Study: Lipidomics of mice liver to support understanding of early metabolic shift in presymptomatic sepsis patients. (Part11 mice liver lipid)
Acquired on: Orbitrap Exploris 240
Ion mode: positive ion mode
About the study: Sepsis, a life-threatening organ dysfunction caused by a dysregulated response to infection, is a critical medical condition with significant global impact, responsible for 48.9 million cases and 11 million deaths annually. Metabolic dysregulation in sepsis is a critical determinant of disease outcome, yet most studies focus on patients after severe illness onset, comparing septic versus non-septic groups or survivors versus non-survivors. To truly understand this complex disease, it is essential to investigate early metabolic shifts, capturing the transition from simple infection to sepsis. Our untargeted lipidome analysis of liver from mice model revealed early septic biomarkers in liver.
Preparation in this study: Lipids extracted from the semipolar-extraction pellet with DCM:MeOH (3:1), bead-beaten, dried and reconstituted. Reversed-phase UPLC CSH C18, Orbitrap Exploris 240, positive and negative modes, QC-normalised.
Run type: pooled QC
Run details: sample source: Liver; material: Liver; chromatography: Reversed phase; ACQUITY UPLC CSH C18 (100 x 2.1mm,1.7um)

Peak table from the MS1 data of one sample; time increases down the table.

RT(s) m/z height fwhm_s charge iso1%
402 774.046 6.5e5 3 - -
402 956.244 4.5e5 8 - -
402 725.557 3.0e6 5 1 67
402 1001.269 2.1e6 8 1 94
402 836.540 5.2e5 3 - -
402 747.186 4.0e5 4 - -
403 714.506 3.0e6 14 - -
403 962.530 7.6e5 3 1 78
403 913.526 7.3e5 3 - -
403 958.511 6.0e5 3 - -
404 847.534 9.3e5 11 - -
404 840.196 8.1e5 6 - -
404 836.198 5.4e6 6 1 82
404 864.228 1.2e6 6 1 59
404 360.363 8.6e5 5 - -
404 860.541 8.3e5 3 - -
404 762.506 7.0e5 9 - -
405 640.232 2.9e6 8 - -
405 1254.832 2.4e6 9 - -
405 423.264 1.2e6 9 - -
405 520.225 1.8e6 6 - -
405 715.511 1.6e6 14 - -
405 642.230 1.4e6 6 - -
405 802.162 9.4e5 6 - -
405 201.890 9.3e5 8 - -
405 893.188 9.1e5 4 1 87
405 628.193 8.8e5 17 - -
405 801.163 8.3e5 5 - -
406 928.592 1.7e6 8 - -
406 860.036 1.6e6 9 - -
406 227.448 8.2e5 7 - -
407 203.086 3.5e6 8 - -
407 818.058 3.4e6 8 2 77
407 422.762 2.3e6 10 - -
407 641.231 1.9e6 6 - -
407 201.639 1.5e6 8 - -
407 1263.821 1.3e6 9 - -
407 201.767 1.1e6 7 - -
407 1293.303 9.2e5 7 2 155
407 893.533 6.9e5 10 - -
407 825.544 4.7e6 8 2 115
407 201.646 3.3e6 7 2 18
407 1228.323 2.8e6 7 2 159
407 1262.317 1.7e6 7 2 100
407 1269.818 1.2e6 9 2 85
408 859.538 2.0e6 8 1 55
408 1263.320 1.8e6 7 - -
408 929.591 1.2e6 6 - -
408 1095.399 1.0e6 7 - -
408 958.511 7.3e5 8 - -
408 868.023 6.0e5 7 - -
409 817.557 3.5e6 8 1 74
409 829.054 3.0e6 10 1 22
409 1231.835 2.9e6 8 2 87
409 890.523 2.9e6 12 - -
409 879.656 1.1e6 9 - -
409 762.503 9.0e5 5 - -
409 1220.340 3.8e6 8 2 159
409 911.218 2.2e6 15 - -
409 916.193 1.9e6 22 - -
409 1270.807 1.1e6 7 - -
409 874.538 9.4e5 4 - -
410 1255.331 2.5e6 7 1 57
410 896.540 1.9e6 12 1 67
410 1255.834 1.6e6 10 2 93
410 1254.329 1.3e6 4 - -
410 1278.825 1.0e6 8 - -
410 886.512 7.7e5 6 - -
411 891.525 1.7e6 11 - -
411 360.363 6.8e5 26 - -
411 706.539 4.8e6 7 1 38
411 831.562 1.9e6 12 - -
411 962.531 1.5e6 5 1 39
411 990.526 8.9e5 6 - -
411 926.521 5.8e5 3 1 58
412 910.218 2.4e6 16 - -
412 812.322 2.1e6 6 - -
412 968.259 1.6e6 9 1 78
412 913.526 6.4e5 6 - -
412 944.225 4.7e5 7 - -
412 850.601 4.3e5 4 - -
412 728.521 4.0e5 8 - -
413 813.324 1.8e6 6 1 61
413 1167.134 1.0e6 7 1 54
413 954.244 8.4e5 6 1 69
413 1076.286 7.2e5 12 - -
413 933.127 6.9e5 5 1 86
413 686.183 3.9e5 14 - -
413 957.244 3.6e5 5 - -
413 940.227 2.4e6 7 1 80
413 1164.138 1.0e6 7 1 105
414 730.244 5.7e5 21 - -
414 865.268 3.5e5 4 1 55
416 788.232 5.2e5 5 - -
416 776.579 3.7e5 8 - -
417 760.201 2.5e6 7 1 73
417 1016.246 5.6e5 12 - -
417 841.561 5.4e5 5 2 65
417 626.215 3.5e5 10 1 62
417 872.546 7.8e5 9 1 48
417 876.182 4.0e5 7 - -
418 1000.268 1.3e6 9 1 85
418 875.179 4.5e5 8 - -
419 738.647 5.0e6 8 1 51
419 912.215 1.8e6 4 - -
419 989.215 1.4e6 12 1 62
419 916.537 8.6e5 9 1 64
419 1074.287 8.1e5 12 - -
419 938.250 4.5e5 11 1 80
419 1016.541 4.2e5 8 1 67
419 795.575 4.1e5 7 - -
419 912.523 3.7e5 11 - -
419 986.216 2.9e6 12 1 82
419 1014.246 7.2e5 11 1 94
419 967.281 4.6e5 8 - -
419 966.280 4.0e5 8 - -
419 877.180 3.6e5 7 1 37
420 870.541 3.0e6 7 1 55
420 1043.277 9.4e5 10 1 76
420 1042.278 7.9e5 9 - -
420 922.556 7.0e5 8 1 55
420 790.539 5.2e5 6 1 44
420 435.770 4.5e5 8 2 58
420 855.069 4.2e5 6 - -
420 890.638 4.0e5 8 1 77
420 893.300 3.7e5 16 - -
421 984.526 5.3e5 8 - -
422 858.526 9.5e5 9 1 60
422 752.522 5.7e5 8 1 48
422 874.491 5.1e5 10 1 59
422 748.184 4.4e5 9 1 45
423 686.219 2.9e6 9 1 64
423 878.284 1.1e6 24 1 82
423 792.593 6.0e5 8 1 50
424 714.508 6.6e5 9 1 42
424 780.230 4.6e5 14 1 34
425 805.264 3.8e5 6 - -
426 1061.233 4.6e5 8 1 102
426 702.507 3.7e5 5 - -
426 892.300 4.6e5 18 - -
428 355.070 1.3e6 7 - -
428 1060.233 4.4e5 8 - -
428 225.043 4.2e5 7 - -
428 746.189 2.0e6 6 - -
428 909.311 5.5e5 14 - -
428 297.083 3.8e5 22 - -
428 806.520 3.6e5 4 - -
429 668.178 4.7e6 6 - -
429 745.192 2.0e6 6 - -
429 359.029 1.5e6 6 1 26
429 758.277 1.2e6 6 1 48
429 445.120 1.1e6 7 1 43
429 268.979 6.2e5 5 - -
429 790.301 5.7e5 6 - -
429 651.146 5.3e5 7 - -
429 750.215 5.1e5 6 1 76
429 372.103 4.4e5 6 - -
430 669.176 3.5e6 6 1 43
430 765.193 1.8e6 6 1 71
430 771.275 1.2e6 7 - -
430 785.285 1.2e6 7 - -
430 371.101 1.1e6 21 - -
430 299.062 1.0e6 8 1 18
430 892.262 6.7e5 3 - -
430 729.234 6.0e5 5 - -
430 652.146 5.9e5 6 - -
430 285.010 5.8e5 5 - -
430 804.268 4.8e5 4 - -
430 684.204 4.4e5 7 - -
430 749.216 4.2e5 7 - -
430 431.087 4.0e5 6 - -
430 786.310 4.3e6 7 1 65
430 790.248 4.2e6 7 1 77
430 429.089 1.6e6 8 - -
430 865.233 1.1e6 4 1 67
430 839.198 1.0e6 8 1 57
430 430.089 7.8e5 7 - -
430 770.277 6.7e5 5 - -
430 356.070 3.7e5 7 - -
431 864.232 1.2e6 5 - -
431 816.264 1.1e6 7 1 57
431 820.170 4.6e5 16 - -
431 731.243 4.4e5 9 - -
431 968.267 4.3e5 3 - -
432 792.552 2.6e6 6 - -
432 754.535 2.5e6 6 1 48
432 371.241 5.7e5 4 - -
432 510.489 3.9e5 3 - -
432 836.199 3.0e6 9 1 75
432 224.128 1.1e6 62 - -
432 770.510 6.4e5 5 - -
433 910.219 1.2e6 5 3 117
434 909.545 2.8e6 8 1 48
434 925.515 1.3e6 6 1 70
434 911.221 1.2e6 6 1 88
434 907.312 1.1e6 16 1 75
434 1001.268 1.0e6 7 - -
435 793.562 2.0e6 14 - -
435 930.609 3.2e6 6 1 87
436 203.086 3.6e6 10 - -
